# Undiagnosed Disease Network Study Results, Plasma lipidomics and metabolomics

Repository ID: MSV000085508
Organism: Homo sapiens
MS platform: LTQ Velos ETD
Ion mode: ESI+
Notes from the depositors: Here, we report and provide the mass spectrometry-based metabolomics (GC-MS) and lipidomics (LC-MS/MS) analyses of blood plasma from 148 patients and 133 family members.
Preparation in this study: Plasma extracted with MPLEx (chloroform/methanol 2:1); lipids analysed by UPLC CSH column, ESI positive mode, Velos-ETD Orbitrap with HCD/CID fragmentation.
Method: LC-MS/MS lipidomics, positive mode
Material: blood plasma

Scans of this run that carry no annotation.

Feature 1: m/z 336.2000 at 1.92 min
vs, above 50% of base peak at m/z 318.2206 / 319.1906.
s, 15-50% at m/z 123.1370.
m, 4-15% at m/z 113.1378 / 115.1040 / 157.2062 / 169.0909 / 222.2595 / 248.2386 / 276.2668 / 278.2570 / 290.2807 / 294.1776 / 301.2332.

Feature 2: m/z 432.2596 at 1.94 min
vs, above 50% of base peak at m/z 415.2662 / 416.2413.
s, 15-50% at m/z 373.2032 / 398.1930 / 432.2565.
m, 4-15% at m/z 289.1833 / 303.2920 / 321.0633 / 345.1083 / 375.2085 / 387.3788 / 391.3170 / 397.3394 / 414.2980.

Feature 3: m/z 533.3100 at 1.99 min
vs, above 50% of base peak at m/z 515.2947 / 516.3395 / 524.9728.
s, 15-50% at m/z 403.1955 / 473.2533 / 475.4597 / 498.3744.
m, 4-15% at m/z 271.2198 / 419.2358 / 445.4348 / 457.3557 / 459.3453 / 521.9539 / 527.6974.

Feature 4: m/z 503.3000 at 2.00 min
vs, above 50% of base peak at m/z 264.2686 / 503.3030.
s, 15-50% at m/z 97.0645 / 123.0409 / 123.0802 / 133.0862 / 181.0837 / 255.1214 / 265.2743 / 280.2638.
m, 4-15% at m/z 153.0905 / 193.1225 / 357.1568 / 445.0171.

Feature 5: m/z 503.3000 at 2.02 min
vs, above 50% of base peak at m/z 485.2656 / 486.3237.
s, 15-50% at m/z 373.1776 / 415.2839 / 443.2186 / 445.2255 / 457.2354 / 459.2330 / 468.3303 / 494.6927.
m, 4-15% at m/z 197.0365 / 220.9453 / 255.0537 / 405.0516.

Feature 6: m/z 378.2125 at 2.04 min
vs, above 50% of base peak at m/z 99.0780 / 157.0711 / 360.2875 / 361.2137.
s, 15-50% at m/z 97.0938 / 101.0801 / 111.1427 / 113.1325 / 115.0656 / 123.1358 / 141.1171 / 248.1711 / 318.0974 / 343.1724.

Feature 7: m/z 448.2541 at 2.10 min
vs, above 50% of base peak at m/z 431.2547.
s, 15-50% at m/z 99.0802 / 157.0436 / 169.0918 / 318.1939 / 371.2465 / 413.1990.
m, 4-15% at m/z 97.0622 / 109.0695 / 111.0973 / 113.0623 / 115.0568 / 123.0569 / 204.0671.

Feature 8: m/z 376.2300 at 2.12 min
vs, above 50% of base peak at m/z 157.0091 / 359.1607.
s, 15-50% at m/z 99.0446 / 341.1765 / 358.2784.
m, 4-15% at m/z 97.1351 / 109.0713 / 111.1524 / 113.1244 / 115.1524 / 169.1274 / 299.1772 / 316.1743 / 330.9291.

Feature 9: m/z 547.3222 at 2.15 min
vs, above 50% of base peak at m/z 529.4644 / 530.3022.
s, 15-50% at m/z 417.3069 / 487.1060 / 489.3554 / 503.2014 / 512.2589 / 528.7712 / 538.6304.
m, 4-15% at m/z 341.3661 / 357.1110 / 449.1335 / 459.2906 / 471.3755.

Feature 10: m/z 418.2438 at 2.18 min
vs, above 50% of base peak at m/z 401.2417 / 402.2978.
s, 15-50% at m/z 359.2487.
m, 4-15% at m/z 127.1690 / 293.2288 / 299.2915 / 319.1653 / 321.2076 / 331.2732 / 361.0770 / 375.2490 / 383.4211 / 384.2287 / 391.3684.

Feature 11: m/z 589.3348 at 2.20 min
vs, above 50% of base peak at m/z 554.3262 / 571.3702 / 572.3824.
s, 15-50% at m/z 289.1170 / 459.3218 / 469.2635 / 491.0614 / 501.3839 / 529.1844 / 531.2848 / 545.0925 / 553.2718 / 570.7061 / 580.2150.

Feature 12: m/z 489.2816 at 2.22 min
vs, above 50% of base peak at m/z 471.2433 / 472.3790 / 480.8252 / 489.2799.
s, 15-50% at m/z 454.3860.
m, 4-15% at m/z 169.1518 / 359.2672 / 368.0107 / 389.3191 / 391.1302 / 412.3393 / 429.2886 / 445.3436 / 453.3867.

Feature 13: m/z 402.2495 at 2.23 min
vs, above 50% of base peak at m/z 386.2460.
s, 15-50% at m/z 385.3093.
m, 4-15% at m/z 283.2433 / 329.2601 / 343.2327 / 384.3817.
w, below 4% at m/z 123.1154 / 273.2382 / 284.2912 / 345.3171 / 357.3652 / 359.2799 / 367.4295 / 368.3122.

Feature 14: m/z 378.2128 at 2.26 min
vs, above 50% of base peak at m/z 360.3093 / 361.1946.
s, 15-50% at m/z 97.0665 / 99.0582 / 111.1041 / 113.0999 / 115.1378 / 141.1126 / 157.1239 / 248.1774 / 343.2383 / 369.1896.
m, 4-15% at m/z 123.1206 / 369.8220.

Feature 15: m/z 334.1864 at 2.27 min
vs, above 50% of base peak at m/z 316.1591 / 317.1218 / 334.1908.
s, 15-50% at m/z 97.0584 / 99.1383 / 101.1331 / 113.0699 / 115.0733 / 157.1394 / 169.0288 / 171.0416 / 299.1434.
m, 4-15% at m/z 109.1255 / 149.0997.

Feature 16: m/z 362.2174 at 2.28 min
vs, above 50% of base peak at m/z 345.1418.
s, 15-50% at m/z 327.2275 / 344.2477.
m, 4-15% at m/z 99.0859 / 101.1089 / 111.0862 / 113.0997 / 157.1350 / 181.1530 / 243.2242 / 285.3217 / 299.1905 / 317.2684 / 330.2614.

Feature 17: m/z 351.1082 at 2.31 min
vs, above 50% of base peak at m/z 333.1797.
s, 15-50% at m/z 291.2374 / 293.1256 / 305.2921.
m, 4-15% at m/z 151.1707 / 179.0946 / 249.0918 / 263.1926 / 289.2548 / 307.2838 / 315.2792 / 319.1987 / 324.1986 / 334.1662.

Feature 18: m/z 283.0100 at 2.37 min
vs, above 50% of base peak at m/z 133.0580 / 177.1313 / 265.1089.
s, 15-50% at m/z 89.0899 / 195.2048 / 237.2661 / 241.0840.
m, 4-15% at m/z 123.0466 / 223.1845 / 225.1986 / 229.1461 / 239.2289 / 247.2071 / 255.1506.

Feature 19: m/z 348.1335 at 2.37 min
vs, above 50% of base peak at m/z 97.0647 / 101.0604 / 113.0592 / 165.0920 / 169.0858 / 316.1373.
s, 15-50% at m/z 99.0441 / 115.0753 / 123.0798 / 137.0966 / 269.7175 / 285.1466 / 330.2155 / 330.2498.

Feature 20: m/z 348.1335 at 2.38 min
vs, above 50% of base peak at m/z 88.1201 / 330.1663 / 331.1758.
s, 15-50% at m/z 261.0919 / 313.1466 / 316.2964.
m, 4-15% at m/z 127.0315 / 157.1006 / 169.1271 / 185.0418 / 271.1826 / 288.2650 / 302.2812 / 306.2572.

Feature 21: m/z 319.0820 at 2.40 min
vs, above 50% of base peak at m/z 301.2092 / 302.1028.
m, 4-15% at m/z 99.1065 / 125.1088 / 157.0676 / 158.1821 / 191.2430 / 209.1566 / 215.1896 / 241.2498 / 277.1595 / 283.2203 / 287.1734 / 291.2895.

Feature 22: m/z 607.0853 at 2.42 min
vs, above 50% of base peak at m/z 315.0119.
m, 4-15% at m/z 589.3439.
w, below 4% at m/z 461.1815 / 476.4198 / 477.2638 / 507.3286 / 519.3310 / 545.4849 / 546.4113 / 547.3983 / 571.3516 / 588.3894 / 590.3436 / 598.1432.

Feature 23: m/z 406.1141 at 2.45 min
vs, above 50% of base peak at m/z 114.0111.
s, 15-50% at m/z 293.0263.
m, 4-15% at m/z 387.3632 / 388.2417 / 389.1707.
w, below 4% at m/z 97.1327 / 99.0218 / 157.1137 / 291.0324 / 371.2000 / 374.2260.

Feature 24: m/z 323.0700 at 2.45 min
vs, above 50% of base peak at m/z 127.0156 / 197.0578 / 227.0684.
s, 15-50% at m/z 97.0048 / 245.0788 / 273.0293.
m, 4-15% at m/z 149.0365 / 167.0470 / 179.0471.
w, below 4% at m/z 101.0597 / 117.0102 / 147.0206 / 291.0396 / 323.0663.

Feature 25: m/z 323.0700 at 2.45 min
vs, above 50% of base peak at m/z 245.0634 / 291.0255 / 305.1232.
s, 15-50% at m/z 197.0676 / 227.0753 / 272.9898.
w, below 4% at m/z 122.9980 / 179.2149 / 235.2649 / 263.1523 / 265.1575 / 277.2002 / 281.1644 / 287.2011.

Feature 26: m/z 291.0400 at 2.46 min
vs, above 50% of base peak at m/z 213.0593 / 259.0404.
s, 15-50% at m/z 273.1494.
m, 4-15% at m/z 127.0160 / 165.0164 / 274.1556.
w, below 4% at m/z 163.2051 / 195.2164 / 227.1635 / 231.2103 / 233.2556 / 245.1388 / 249.3118 / 255.2127.

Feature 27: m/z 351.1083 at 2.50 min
vs, above 50% of base peak at m/z 333.2059.
s, 15-50% at m/z 123.0463 / 291.2260 / 293.2191.
m, 4-15% at m/z 151.0647 / 163.0445 / 192.9492 / 237.2040 / 263.2309 / 305.3001 / 307.1039 / 309.2432 / 332.1830 / 334.1053.

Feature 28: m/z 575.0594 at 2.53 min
vs, above 50% of base peak at m/z 282.9994 / 314.9979.
m, 4-15% at m/z 557.3215.
w, below 4% at m/z 255.1246 / 311.2326 / 443.3300 / 445.1573 / 475.2828 / 487.2448 / 515.3470 / 517.3069 / 539.3862 / 543.2047 / 556.5651.

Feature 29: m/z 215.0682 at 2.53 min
vs, above 50% of base peak at m/z 119.0243.
s, 15-50% at m/z 83.0448 / 101.0561.
m, 4-15% at m/z 71.0798 / 97.0067 / 164.9811 / 197.1070.
w, below 4% at m/z 89.0538 / 137.0813 / 183.0835 / 185.1035.

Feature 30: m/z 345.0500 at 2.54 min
vs, above 50% of base peak at m/z 262.9560 / 313.0193.
m, 4-15% at m/z 285.0768 / 327.2044 / 328.1931.

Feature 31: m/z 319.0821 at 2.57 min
vs, above 50% of base peak at m/z 259.1219 / 301.2040 / 302.1381.
s, 15-50% at m/z 147.1100 / 157.1407 / 158.0327 / 165.1552 / 237.1549 / 261.2188 / 273.2653 / 275.2400 / 277.1519.
m, 4-15% at m/z 125.0634 / 231.1907.

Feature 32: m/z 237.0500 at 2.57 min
vs, above 50% of base peak at m/z 219.1581.
s, 15-50% at m/z 177.1207 / 179.0895 / 191.2083 / 205.0417.
m, 4-15% at m/z 104.1003 / 109.1460 / 119.0395 / 123.1008 / 137.1270 / 149.0517 / 161.1427 / 201.1569 / 209.0612.

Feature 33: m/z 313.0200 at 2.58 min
vs, above 50% of base peak at m/z 181.1770 / 295.1216.
s, 15-50% at m/z 123.0801 / 137.1372 / 183.1503 / 195.0787 / 225.2069 / 231.1396 / 235.1207 / 253.1399 / 255.0954 / 267.2630 / 271.2628 / 281.0574.

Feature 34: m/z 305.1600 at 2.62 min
vs, above 50% of base peak at m/z 226.9801 / 273.0045 / 287.1028.
s, 15-50% at m/z 245.0551.
m, 4-15% at m/z 140.9813 / 175.1229 / 191.1761 / 205.0321 / 223.0307 / 247.1867 / 259.1268 / 261.1682 / 275.0624 / 288.1748.

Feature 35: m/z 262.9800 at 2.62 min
vs, above 50% of base peak at m/z 104.9924.
m, 4-15% at m/z 180.9788.
w, below 4% at m/z 164.9302 / 185.0463 / 205.0845 / 231.0076 / 231.0976 / 245.1537.

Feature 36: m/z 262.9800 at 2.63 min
vs, above 50% of base peak at m/z 104.9843 / 245.1558.
s, 15-50% at m/z 132.1158 / 181.0164 / 184.0740 / 203.0386 / 205.0938 / 230.0196 / 230.9879.
m, 4-15% at m/z 123.0793 / 175.1254 / 183.0063 / 185.1024 / 217.1702.

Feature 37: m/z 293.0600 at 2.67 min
vs, above 50% of base peak at m/z 128.9537 / 197.0577 / 215.0682.
s, 15-50% at m/z 97.0048 / 243.0187.
m, 4-15% at m/z 101.0598 / 119.0703 / 149.0364 / 165.0312 / 167.0470 / 205.1562 / 233.1149.
w, below 4% at m/z 235.0939 / 275.1622.

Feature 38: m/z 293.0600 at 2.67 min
vs, above 50% of base peak at m/z 215.0529 / 260.9890 / 275.0446.
s, 15-50% at m/z 128.9935 / 197.0195 / 243.0100.
m, 4-15% at m/z 205.0992 / 210.9763 / 233.1082 / 235.1441.
w, below 4% at m/z 123.0592 / 219.1855 / 229.0744 / 257.2342.

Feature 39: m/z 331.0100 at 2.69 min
vs, above 50% of base peak at m/z 331.0113.
m, 4-15% at m/z 104.9924 / 262.9819.
w, below 4% at m/z 132.9875 / 151.0520 / 203.1075 / 235.1103 / 248.9665 / 249.0590 / 249.1088 / 253.1202 / 271.0925 / 273.1071 / 298.9846.

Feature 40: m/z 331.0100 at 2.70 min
vs, above 50% of base peak at m/z 249.0709 / 299.0231 / 313.1582.
s, 15-50% at m/z 203.1806 / 253.1845 / 254.9976 / 263.1158 / 271.0975.
m, 4-15% at m/z 231.0410 / 235.1364 / 273.2155 / 287.0961 / 312.1982 / 314.2672.

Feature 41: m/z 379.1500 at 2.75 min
vs, above 50% of base peak at m/z 379.1480.
w, below 4% at m/z 209.0785 / 231.1358 / 265.1039 / 268.9959 / 291.1213 / 291.1582 / 319.1523 / 347.1684 / 347.2300.

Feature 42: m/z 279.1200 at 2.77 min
vs, above 50% of base peak at m/z 279.1201.
s, 15-50% at m/z 191.0788 / 261.1374.
m, 4-15% at m/z 201.0392 / 205.1625 / 219.0811 / 221.0924 / 233.1595 / 243.1135.
w, below 4% at m/z 197.0139 / 215.0665 / 217.1516 / 235.1811 / 247.1239.

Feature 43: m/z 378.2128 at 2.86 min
vs, above 50% of base peak at m/z 99.0569 / 360.3873 / 361.2974.
s, 15-50% at m/z 101.1172 / 111.1283 / 113.0362 / 115.1309 / 123.0928 / 141.0994 / 157.1338 / 159.1381 / 248.2184 / 318.1993 / 343.2997.

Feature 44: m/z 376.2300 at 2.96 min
vs, above 50% of base peak at m/z 359.1687.
s, 15-50% at m/z 99.0285 / 157.0521 / 341.1205.
m, 4-15% at m/z 97.0499 / 111.1219 / 113.0261 / 115.0200 / 123.1664 / 141.1267 / 169.1691 / 209.0858 / 299.0338 / 358.3748.

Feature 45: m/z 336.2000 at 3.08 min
vs, above 50% of base peak at m/z 318.2542 / 319.1819.
s, 15-50% at m/z 97.0834 / 115.1111 / 277.2336.
m, 4-15% at m/z 101.0858 / 113.0414 / 123.1450 / 131.0475 / 276.1595 / 290.2967 / 294.2027 / 300.3127 / 301.2006.

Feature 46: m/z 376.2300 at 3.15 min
vs, above 50% of base peak at m/z 359.1861.
s, 15-50% at m/z 99.0518 / 157.0538 / 209.0873 / 341.1635 / 358.2985.
m, 4-15% at m/z 109.0852 / 111.0773 / 113.1138 / 115.1448 / 123.1141 / 169.1570 / 191.2191 / 299.2180.

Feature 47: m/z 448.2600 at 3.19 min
vs, above 50% of base peak at m/z 431.1992.
s, 15-50% at m/z 115.0060 / 169.0808 / 318.2508 / 413.1048 / 430.3374.
m, 4-15% at m/z 99.0257 / 109.1206 / 113.0759 / 123.0241 / 141.0266 / 157.1264 / 204.1779 / 371.1737.

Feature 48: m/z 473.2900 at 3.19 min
vs, above 50% of base peak at m/z 473.2859.
s, 15-50% at m/z 373.1975.
m, 4-15% at m/z 333.1662.
w, below 4% at m/z 102.0916 / 123.0421 / 125.0961 / 137.0574 / 184.1697 / 197.0790 / 283.1534 / 302.1960 / 409.1755 / 417.2251 / 426.2856.

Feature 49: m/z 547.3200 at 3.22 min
vs, above 50% of base peak at m/z 417.1492 / 529.3423 / 530.2891.
s, 15-50% at m/z 357.1418 / 487.2304 / 512.2639.
m, 4-15% at m/z 269.2086 / 343.1329 / 459.4022 / 473.3576 / 489.3876 / 511.4487 / 515.3584 / 528.5718.

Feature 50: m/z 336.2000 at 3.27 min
vs, above 50% of base peak at m/z 97.0647 / 101.0594 / 123.0810 / 318.2108.
s, 15-50% at m/z 109.1004 / 205.1606 / 215.1344 / 255.9952 / 256.0123 / 270.7263.

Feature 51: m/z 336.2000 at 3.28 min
vs, above 50% of base peak at m/z 318.2385 / 319.2336.
s, 15-50% at m/z 115.1569 / 277.0702.
m, 4-15% at m/z 99.0666 / 109.1359 / 113.0433 / 123.1219 / 248.2949 / 276.1689 / 278.2405 / 290.2899 / 292.3453 / 301.1837.

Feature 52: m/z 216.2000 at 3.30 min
vs, above 50% of base peak at m/z 100.0989 / 198.2023 / 199.1644.
s, 15-50% at m/z 87.1159 / 175.0333.
m, 4-15% at m/z 156.0522 / 158.0482 / 174.0605 / 188.1277.
w, below 4% at m/z 177.0902.

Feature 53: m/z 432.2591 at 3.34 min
vs, above 50% of base peak at m/z 415.2203.
m, 4-15% at m/z 113.0317 / 216.1669 / 217.1584 / 355.2357 / 381.2698 / 397.1916 / 414.0612.
w, below 4% at m/z 99.0397 / 111.1100 / 123.1530 / 157.1310 / 171.1071 / 302.2278.

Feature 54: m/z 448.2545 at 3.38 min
vs, above 50% of base peak at m/z 431.2629.
s, 15-50% at m/z 115.0602 / 169.0704 / 318.2139 / 413.2421 / 430.3933.
m, 4-15% at m/z 97.0448 / 99.0780 / 109.0875 / 113.0598 / 123.0562 / 157.0082 / 204.1849 / 371.2037.

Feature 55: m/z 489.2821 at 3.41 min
vs, above 50% of base peak at m/z 489.2825.
s, 15-50% at m/z 471.2628 / 472.2910 / 480.8975.
m, 4-15% at m/z 299.2390 / 359.2472 / 367.2835 / 389.2184 / 401.1680 / 412.3298 / 429.2329 / 445.2352 / 453.2460 / 454.2705.

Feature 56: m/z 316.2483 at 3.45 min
vs, above 50% of base peak at m/z 257.1693.
s, 15-50% at m/z 85.0522.
m, 4-15% at m/z 155.1374 / 299.1482.
w, below 4% at m/z 144.0862 / 238.9714 / 270.2130 / 281.1832 / 298.2109.

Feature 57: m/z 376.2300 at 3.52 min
vs, above 50% of base peak at m/z 359.2086.
s, 15-50% at m/z 99.0175 / 157.0660 / 341.0522 / 358.3940.
m, 4-15% at m/z 97.0733 / 101.1172 / 113.0588 / 123.0386 / 125.1106 / 141.1725 / 169.1366 / 171.0754 / 299.1150.

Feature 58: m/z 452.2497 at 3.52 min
vs, above 50% of base peak at m/z 332.1343 / 388.1976 / 396.1057 / 434.1570.
s, 15-50% at m/z 165.0314 / 331.1312 / 378.0953 / 395.1008.
m, 4-15% at m/z 117.0107 / 175.0145 / 231.0789 / 340.0455 / 370.1869 / 377.0917.

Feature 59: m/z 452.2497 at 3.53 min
vs, above 50% of base peak at m/z 388.2144 / 395.1314 / 396.0927 / 434.2007.
s, 15-50% at m/z 99.0327 / 113.0099 / 387.2197 / 433.1963 / 435.2160.
m, 4-15% at m/z 96.9722 / 111.0604 / 123.1096 / 392.2511 / 417.2508.

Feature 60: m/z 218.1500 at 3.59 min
vs, above 50% of base peak at m/z 187.1283 / 200.1163 / 201.1467.
s, 15-50% at m/z 126.1606 / 145.1192 / 158.0906 / 159.1406 / 160.0854 / 176.1500 / 177.1187 / 199.1693.
m, 4-15% at m/z 143.1672 / 173.1165 / 183.0247.
